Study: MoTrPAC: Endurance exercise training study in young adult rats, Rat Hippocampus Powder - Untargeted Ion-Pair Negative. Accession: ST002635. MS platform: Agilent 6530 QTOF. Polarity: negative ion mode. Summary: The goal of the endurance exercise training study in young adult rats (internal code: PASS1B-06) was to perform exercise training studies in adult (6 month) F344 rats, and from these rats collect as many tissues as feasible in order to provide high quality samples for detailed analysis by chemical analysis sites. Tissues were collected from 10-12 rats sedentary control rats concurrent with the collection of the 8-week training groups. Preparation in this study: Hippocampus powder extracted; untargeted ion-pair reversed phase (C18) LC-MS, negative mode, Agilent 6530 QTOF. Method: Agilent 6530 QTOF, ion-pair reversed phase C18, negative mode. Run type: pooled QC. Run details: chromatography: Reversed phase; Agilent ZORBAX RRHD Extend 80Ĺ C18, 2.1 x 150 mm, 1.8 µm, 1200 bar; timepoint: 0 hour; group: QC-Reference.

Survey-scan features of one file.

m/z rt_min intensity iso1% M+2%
389.268 16.41 2.3e4 23 -
392.242 16.41 2.2e4 25 -
471.269 16.41 9.3e3 30 -
474.244 16.41 8.7e3 25 -
389.308 16.41 7.5e3 - -
307.264 16.43 9.7e4 21 3
470.261 16.43 1.1e4 - -
637.519 16.43 8.8e3 46 -
599.368 16.45 5.5e3 38 -
978.595 16.50 2.9e4 66 22
269.249 16.51 4.3e4 20 3
915.599 16.51 2.7e4 63 22
351.252 16.51 1.5e4 28 -
354.226 16.51 1.3e4 23 -
436.229 16.51 6.3e3 22 -
433.255 16.51 6.1e3 25 -
996.742 16.53 8.8e3 - -
656.831 16.55 8.7e3 - -
911.764 16.55 8.3e3 - -
1166.696 16.55 7.3e3 - -
486.876 16.55 4.9e3 - -
571.854 16.60 8.0e3 - -
472.004 16.60 6.3e3 - -
469.029 16.60 5.1e3 18 -
326.193 16.61 4.3e4 - -
741.809 16.61 9.2e3 - -
764.556 16.61 8.7e3 - -
295.264 16.63 1.7e4 27 -
826.786 16.63 9.7e3 - -
761.582 16.63 5.8e3 - -
1081.719 16.65 8.6e3 - -
59.014 16.68 8.4e3 - -
417.322 16.73 1.1e4 19 -
551.359 16.76 4.9e4 31 8
614.354 16.76 4.2e4 35 9
636.336 16.76 1.5e4 35 13
721.314 16.76 8.7e3 31 9
806.291 16.76 7.4e3 29 -
633.362 16.78 6.6e3 52 12
365.267 16.81 7.1e3 - -
